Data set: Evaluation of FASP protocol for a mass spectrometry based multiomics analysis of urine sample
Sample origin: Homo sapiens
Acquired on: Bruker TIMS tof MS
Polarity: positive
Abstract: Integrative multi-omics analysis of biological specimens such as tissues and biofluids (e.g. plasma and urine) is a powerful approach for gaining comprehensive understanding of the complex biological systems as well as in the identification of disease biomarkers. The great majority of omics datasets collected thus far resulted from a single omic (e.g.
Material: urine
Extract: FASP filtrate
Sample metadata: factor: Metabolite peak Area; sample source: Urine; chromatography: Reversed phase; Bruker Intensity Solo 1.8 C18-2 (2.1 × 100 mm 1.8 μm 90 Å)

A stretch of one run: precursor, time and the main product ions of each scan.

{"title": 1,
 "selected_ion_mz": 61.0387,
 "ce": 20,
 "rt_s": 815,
 "peaks": [[45.0069,1000],[46.2127,1000],[48.5669,1000],[49.2638,1000]]}

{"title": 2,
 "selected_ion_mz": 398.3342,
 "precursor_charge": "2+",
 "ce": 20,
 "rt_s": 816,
 "peaks": [[43.0164,257],[43.0534,173],[43.4133,131],[45.0331,1000],[46.0364,206],[57.0685,425],[61.0384,229],[69.0679,266],[71.0852,252],[87.2888,42],[89.0584,224],[116.9574,131],[121.0619,234],[124.9996,514],[133.0838,341],[133.0995,187],[165.0898,140],[165.9171,89],[171.0803,201],[184.0704,617],[185.2761,51],[210.1178,159],[257.7671,257],[262.2507,135],[263.2498,187],[264.2641,285],[265.2676,262],[266.2710,107],[271.1461,192],[290.1095,145],[311.1639,79],[400.2363,159],[421.4287,47],[478.3197,98],[504.3351,89],[599.5939,51]]}

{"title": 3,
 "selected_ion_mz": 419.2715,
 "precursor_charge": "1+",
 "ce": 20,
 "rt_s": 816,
 "peaks": [[69.0692,122],[88.9901,26],[155.0063,107],[159.0419,110],[167.0346,206],[177.0862,55],[187.1754,26],[189.1373,26],[195.0826,67],[204.9800,26],[216.0760,26],[242.2519,26],[293.1310,55],[299.2063,26],[299.9327,75],[308.7311,26],[342.3106,26],[364.6912,26],[369.2556,93],[370.7249,26],[383.8088,26],[419.2697,1000]]}

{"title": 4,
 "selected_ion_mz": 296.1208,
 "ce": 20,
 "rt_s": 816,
 "peaks": [[57.0321,1000],[61.0384,670],[104.0349,106],[106.1067,106],[123.8292,106],[177.8084,106],[186.9088,106],[197.1042,341],[215.1851,106],[237.2533,106],[241.0205,106],[242.2519,106],[249.8674,106]]}

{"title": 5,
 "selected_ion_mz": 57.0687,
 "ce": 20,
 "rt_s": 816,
 "peaks": [[41.7122,1000],[51.5919,1000]]}

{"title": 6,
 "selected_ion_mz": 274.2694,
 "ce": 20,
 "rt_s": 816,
 "peaks": [[57.0689,1000],[57.9424,145],[156.8900,597],[167.9560,145],[188.8891,452],[197.9796,145],[200.0305,145],[258.7398,145],[274.2688,564]]}

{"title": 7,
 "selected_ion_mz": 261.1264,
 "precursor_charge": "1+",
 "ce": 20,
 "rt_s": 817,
 "peaks": [[59.0314,58],[85.9329,58],[215.0560,58],[230.1152,65],[261.1274,1000]]}

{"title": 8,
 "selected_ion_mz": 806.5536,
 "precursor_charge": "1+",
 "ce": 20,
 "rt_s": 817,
 "peaks": [[66.0974,56],[86.0936,323],[101.0065,56],[113.9179,56],[118.8930,286],[122.0812,56],[122.8918,56],[146.9796,633],[184.0683,559],[184.0816,286],[214.0983,56],[227.0924,56],[242.0318,56],[258.7524,56],[274.3108,56],[378.3719,56],[392.7094,56],[394.2719,155],[403.0424,56],[465.2313,248],[488.4231,56],[601.5087,130],[603.5220,75],[623.4904,174],[624.5002,205],[624.5530,404],[625.5109,242],[695.7248,118],[747.4726,348],[748.4763,112],[749.4897,236],[773.0310,118],[779.4928,68],[791.5038,161],[804.5295,205],[806.5554,1000]]}

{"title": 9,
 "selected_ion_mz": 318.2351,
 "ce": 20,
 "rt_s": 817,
 "peaks": [[57.0687,641],[83.1124,170],[125.9104,170],[127.0665,170],[127.9379,170],[147.9863,170],[157.9258,170],[248.0744,170],[254.7908,170],[255.0847,717],[260.1022,774],[261.1042,1000]]}

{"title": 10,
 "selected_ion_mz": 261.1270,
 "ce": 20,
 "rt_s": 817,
 "peaks": [[54.0130,47],[82.0412,47],[83.0210,232],[112.0198,274],[130.9847,290],[141.9199,47],[143.0832,47],[167.8256,47],[173.0087,184],[177.1612,205],[187.9804,47],[239.7777,47],[261.1281,1000]]}

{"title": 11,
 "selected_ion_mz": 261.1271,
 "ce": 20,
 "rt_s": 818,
 "peaks": [[40.5290,184],[45.8565,184],[80.8017,184],[82.6073,184],[89.6079,184],[90.0846,184],[112.7617,184],[176.4237,184],[248.0002,184],[261.1303,1000]]}

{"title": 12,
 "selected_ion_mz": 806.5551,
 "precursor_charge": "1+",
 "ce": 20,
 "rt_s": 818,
 "peaks": [[69.0679,84],[93.0322,42],[106.0472,186],[137.1817,42],[146.9800,1000],[150.0661,42],[183.1333,42],[184.0698,698],[185.0722,260],[212.0838,42],[280.8045,42],[281.0311,42],[283.9947,205],[286.7299,42],[403.2163,195],[491.2435,130],[495.6706,112],[548.5263,84],[568.2160,209],[577.5111,140],[597.5201,116],[598.4874,135],[623.4898,158],[625.1518,51],[625.5049,177],[626.5748,153],[689.8053,74],[694.6670,181],[699.3201,79],[701.4139,93],[750.5656,214],[779.6096,153],[781.6096,56],[782.5444,102],[789.4896,93],[806.5529,665]]}

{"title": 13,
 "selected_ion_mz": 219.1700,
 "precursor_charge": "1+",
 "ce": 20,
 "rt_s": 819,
 "peaks": [[56.9429,286],[59.0312,270],[116.0566,381],[135.9915,71],[173.7906,71],[175.1482,373],[181.8551,71],[182.9058,71],[185.1291,302],[203.1401,1000],[219.1736,310]]}

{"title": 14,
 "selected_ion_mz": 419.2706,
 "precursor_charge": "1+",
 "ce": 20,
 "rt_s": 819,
 "peaks": [[44.0576,405],[51.0604,52],[75.0748,52],[107.0848,168],[166.0605,191],[172.9189,243],[176.1464,162],[187.0033,312],[199.0582,139],[215.1225,237],[234.0362,104],[242.9030,52],[287.7074,399],[293.1342,208],[311.0692,220],[319.2188,98],[337.2363,52],[348.2524,52],[353.1794,249],[356.1398,254],[358.1682,162],[372.9313,52],[381.7950,185],[412.2675,301],[413.3545,69],[419.2711,1000]]}

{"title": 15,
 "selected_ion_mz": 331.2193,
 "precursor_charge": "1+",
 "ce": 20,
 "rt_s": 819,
 "peaks": [[51.0604,57],[84.0896,57],[143.8324,57],[211.0939,251],[286.2776,57],[327.7275,57],[331.2187,1000]]}

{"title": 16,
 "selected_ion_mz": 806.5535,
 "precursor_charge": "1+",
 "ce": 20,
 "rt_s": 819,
 "peaks": [[86.0949,449],[121.0989,312],[146.9803,1000],[151.1080,406],[158.9621,232],[184.0717,377],[195.0004,290],[271.1480,138],[428.7399,254],[436.8149,239],[482.2530,188],[495.2190,210],[603.5240,290],[612.4525,159],[619.5330,159],[619.5605,297],[623.5215,246],[624.5587,246],[625.5011,167],[626.5200,159],[626.5642,370],[628.4966,152],[639.4920,116],[653.5898,239],[687.6891,196],[691.9106,159],[726.5514,283],[737.4588,203],[747.4943,210],[780.5308,232],[784.9150,297],[788.3914,130],[798.6035,152],[804.5235,391],[804.5739,217],[806.5584,942]]}

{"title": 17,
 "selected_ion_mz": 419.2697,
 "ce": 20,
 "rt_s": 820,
 "peaks": [[43.0529,89],[105.1085,18],[118.9171,56],[135.1152,78],[137.1118,18],[162.9440,83],[211.0916,18],[223.9911,56],[243.8201,18],[247.2519,24],[283.9395,89],[284.2632,56],[284.8009,18],[312.8263,18],[357.2464,56],[358.1234,54],[364.8079,70],[419.2700,1000]]}

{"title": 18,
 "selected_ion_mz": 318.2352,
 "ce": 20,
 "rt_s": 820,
 "peaks": [[88.0761,667],[101.0570,177],[130.8395,177],[298.7389,177],[300.9134,177],[301.0797,177],[318.2362,1000]]}

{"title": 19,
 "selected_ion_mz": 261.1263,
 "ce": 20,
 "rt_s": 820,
 "peaks": [[45.0341,952],[46.0558,145],[81.0677,1000],[113.9382,661],[159.9687,597],[167.1585,145],[188.7916,145],[189.1048,145],[208.8324,145],[227.2275,145],[238.9995,145],[261.1272,952]]}

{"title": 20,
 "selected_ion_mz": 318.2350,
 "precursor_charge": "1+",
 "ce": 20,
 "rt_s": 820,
 "peaks": [[41.9155,91],[71.0859,303],[78.9028,91],[147.1805,91],[177.1217,91],[186.1215,364],[194.9587,273],[216.0159,91],[239.8166,91],[258.0854,91],[271.1078,394],[299.2034,364],[301.3689,91],[315.7800,91],[318.2373,1000]]}

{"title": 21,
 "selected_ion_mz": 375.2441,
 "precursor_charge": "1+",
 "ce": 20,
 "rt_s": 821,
 "peaks": [[40.0462,14],[70.9919,14],[82.9450,61],[128.0431,55],[136.0171,14],[157.0421,14],[190.1546,14],[199.9038,14],[211.0336,133],[215.1760,72],[224.8691,14],[251.7567,14],[261.2970,14],[296.1204,575],[297.1248,156],[297.8661,19],[321.2300,14],[324.9564,14],[364.8413,14],[370.3377,14],[375.2442,1000]]}

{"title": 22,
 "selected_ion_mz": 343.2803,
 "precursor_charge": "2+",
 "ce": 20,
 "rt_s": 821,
 "peaks": [[43.0452,393],[43.0535,729],[57.0689,486],[79.0520,280],[81.0691,514],[82.0658,505],[83.2156,84],[86.3896,215],[101.7883,84],[109.0980,448],[112.6365,84],[124.9984,271],[126.2740,84],[135.4385,84],[135.8888,84],[155.5958,84],[156.4125,84],[167.9560,84],[175.0527,84],[184.0694,1000],[192.6814,84],[200.2551,84],[227.3649,84],[233.3331,84],[235.4555,84],[264.2680,897],[273.5304,84],[301.7264,84],[304.0816,84],[325.2791,187],[345.1561,448],[345.1824,336],[345.2292,374],[364.3671,84],[378.9041,84],[464.0857,84]]}

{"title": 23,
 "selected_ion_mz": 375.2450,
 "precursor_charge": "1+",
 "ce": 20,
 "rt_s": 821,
 "peaks": [[91.0541,42],[104.1006,11],[117.0765,11],[130.0082,58],[130.9776,53],[154.0622,25],[175.0732,39],[189.1675,11],[205.7909,11],[296.1208,290],[309.6791,13],[310.9832,11],[319.0366,11],[333.2539,25],[375.2462,1000]]}

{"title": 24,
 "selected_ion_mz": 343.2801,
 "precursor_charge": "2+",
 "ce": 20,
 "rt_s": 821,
 "peaks": [[44.0588,305],[45.0319,281],[51.5648,70],[55.6423,70],[56.8967,70],[81.0930,70],[82.0584,375],[82.1857,94],[84.7698,70],[95.0835,180],[96.1043,70],[97.7150,70],[115.4259,70],[131.1669,70],[134.1793,70],[146.8108,70],[153.1315,70],[184.0716,1000],[212.7573,70],[223.2458,70],[230.8672,266],[244.5470,70],[264.2618,539],[264.2933,70],[266.4928,78],[268.9526,148],[272.3308,70],[281.6691,70],[286.2802,273],[301.5927,70],[345.1445,227],[345.2443,438],[417.3474,70],[430.4528,70],[438.8346,70],[465.0715,70]]}

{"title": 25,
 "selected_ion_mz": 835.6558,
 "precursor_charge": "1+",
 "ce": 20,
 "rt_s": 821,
 "peaks": [[55.0531,398],[60.9634,92],[142.8614,102],[146.9788,837],[166.0588,275],[184.0726,531],[186.0714,347],[197.0921,623],[393.2023,347],[393.9781,571],[441.3011,194],[466.2819,184],[533.7893,173],[568.5037,286],[571.2869,194],[576.4279,255],[649.5096,224],[651.5236,1000],[651.5807,296],[651.6115,143],[652.4870,143],[652.5287,398],[652.5931,929],[653.5242,316],[653.6001,612],[654.5508,214],[654.6017,377],[658.1699,500],[721.5580,214],[747.4692,184],[775.5662,337],[775.7386,184],[780.5542,337],[833.5688,153],[833.6240,439],[835.6500,857]]}

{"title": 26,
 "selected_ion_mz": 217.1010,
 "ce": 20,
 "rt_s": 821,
 "peaks": [[56.9346,184],[72.0019,184],[85.0174,184],[100.9713,1000],[117.9933,184],[131.0827,735]]}

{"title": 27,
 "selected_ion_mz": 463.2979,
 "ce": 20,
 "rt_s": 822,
 "peaks": [[76.9604,41],[120.9999,41],[124.9986,231],[136.9281,177],[149.0153,118],[191.0572,41],[280.2754,41],[300.9767,109],[392.2828,41],[398.0629,41],[409.8805,41],[434.0276,45],[454.0706,41],[463.2975,1000]]}

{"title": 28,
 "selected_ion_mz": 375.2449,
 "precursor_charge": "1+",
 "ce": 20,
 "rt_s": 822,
 "peaks": [[53.0276,16],[62.9809,69],[90.8979,16],[131.0827,80],[176.0673,87],[204.7641,16],[223.7533,16],[235.9622,16],[237.2726,16],[296.1207,514],[297.1192,95],[316.1558,25],[375.2462,1000]]}

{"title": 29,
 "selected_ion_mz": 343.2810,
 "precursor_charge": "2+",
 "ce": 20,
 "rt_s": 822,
 "peaks": [[41.0370,348],[54.2344,98],[55.0635,469],[56.4707,55],[57.0699,372],[64.7296,55],[82.8632,55],[103.8042,55],[109.1904,55],[114.2940,55],[124.9970,244],[131.2353,55],[137.7124,55],[166.6387,55],[184.0712,1000],[185.4302,116],[195.1922,122],[209.2063,128],[222.7952,55],[228.8224,55],[233.4820,55],[250.1184,262],[256.2600,311],[264.2662,652],[266.2694,244],[266.4966,55],[290.5536,55],[315.9867,55],[327.2275,146],[330.3190,61],[334.6408,55],[406.6666,55],[434.5386,55],[447.5233,55],[454.7139,55],[462.6782,55]]}

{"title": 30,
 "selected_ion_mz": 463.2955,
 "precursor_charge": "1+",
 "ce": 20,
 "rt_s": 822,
 "peaks": [[98.0308,482],[159.0822,145],[160.2094,108],[176.8540,108],[188.2176,108],[203.1436,410],[204.0722,277],[243.8397,108],[262.8899,108],[295.9987,108],[302.1441,530],[349.0981,530],[372.9132,385],[386.2758,590],[400.6605,108],[420.0461,410],[434.3128,482],[437.7093,108],[445.2914,711],[463.2998,1000]]}

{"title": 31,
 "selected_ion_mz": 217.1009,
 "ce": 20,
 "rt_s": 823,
 "peaks": [[43.9024,205],[74.0326,205],[87.1142,205],[105.0682,1000],[135.9915,205],[153.8929,205],[189.1283,591],[199.1402,886],[201.0652,705]]}

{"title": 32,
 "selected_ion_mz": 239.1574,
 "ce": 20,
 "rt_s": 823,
 "peaks": [[45.0334,1000],[73.9460,96],[118.0103,96],[157.0934,96],[183.8956,96],[216.1638,96],[236.1313,96]]}

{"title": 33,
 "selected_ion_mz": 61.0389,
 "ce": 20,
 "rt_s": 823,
 "peaks": [[44.2175,1000]]}

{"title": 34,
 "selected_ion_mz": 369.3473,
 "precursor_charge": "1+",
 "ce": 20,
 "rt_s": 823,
 "peaks": [[41.0377,369],[59.0303,548],[61.0381,702],[83.0478,488],[85.0983,560],[115.0517,702],[121.8486,107],[133.0996,1000],[137.0660,690],[149.1301,512],[161.1297,345],[191.9926,107],[200.9852,107],[218.2207,107],[219.2040,548],[225.1609,452],[226.1106,107],[249.7656,107],[289.6970,107],[311.1800,107],[315.2551,107],[322.1462,107],[369.3473,702]]}

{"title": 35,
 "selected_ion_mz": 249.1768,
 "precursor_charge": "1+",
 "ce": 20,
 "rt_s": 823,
 "peaks": [[45.0058,209],[45.0332,930],[48.0513,209],[50.0137,884],[107.9849,209],[136.1198,209],[159.0021,209],[168.0698,1000]]}

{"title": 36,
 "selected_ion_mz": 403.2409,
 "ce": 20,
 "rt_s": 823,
 "peaks": [[42.0051,45],[48.0023,45],[67.0013,45],[126.0904,45],[166.0570,189],[166.8335,45],[184.0742,234],[248.2405,134],[265.2707,224],[304.1913,45],[322.1090,119],[325.2625,199],[326.9484,45],[340.3607,45],[340.3781,45],[342.0330,45],[403.2392,1000]]}

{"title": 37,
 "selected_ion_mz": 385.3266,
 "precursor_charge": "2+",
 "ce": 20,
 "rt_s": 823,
 "peaks": [[54.3253,90],[55.0519,390],[77.6569,90],[78.9000,90],[81.2006,90],[91.6066,90],[93.5544,90],[106.9552,90],[112.3431,90],[119.0836,350],[124.9968,1000],[137.3843,90],[159.4582,90],[165.6217,90],[168.1516,90],[172.9463,90],[173.7948,90],[184.0702,770],[193.4982,90],[214.8302,90],[225.0011,90],[237.2327,130],[245.0979,90],[254.1590,410],[262.2459,360],[264.2646,320],[279.1950,90],[283.7515,90],[331.1680,90],[338.3354,180],[340.3551,290],[348.9685,90],[376.2327,240],[398.8159,90],[446.8918,90],[447.3372,90]]}

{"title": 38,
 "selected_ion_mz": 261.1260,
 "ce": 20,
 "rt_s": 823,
 "peaks": [[93.9592,98],[123.9534,98],[203.8340,98],[203.9507,98],[211.1647,98],[211.8779,98],[214.2340,98],[261.1257,1000]]}

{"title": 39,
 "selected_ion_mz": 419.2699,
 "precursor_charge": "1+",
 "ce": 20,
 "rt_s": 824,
 "peaks": [[40.9602,154],[42.9990,20],[67.9761,20],[69.0977,20],[86.0728,20],[86.0919,104],[90.8979,20],[103.1279,20],[123.9674,20],[142.9350,106],[159.1448,20],[162.1351,61],[179.9967,91],[184.0706,68],[192.1516,20],[224.0478,129],[274.1806,20],[316.7163,20],[320.6810,20],[326.0396,20],[359.2110,45],[365.0321,41],[373.3199,20],[379.1978,20],[383.7165,20],[401.2707,61],[419.2720,1000]]}

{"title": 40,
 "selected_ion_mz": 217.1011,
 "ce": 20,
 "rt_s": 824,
 "peaks": [[40.1676,346],[41.3638,346],[51.8111,346],[61.0014,346],[67.5272,385],[106.5362,346],[125.5403,346],[148.1125,346],[207.7436,346],[217.1023,1000]]}
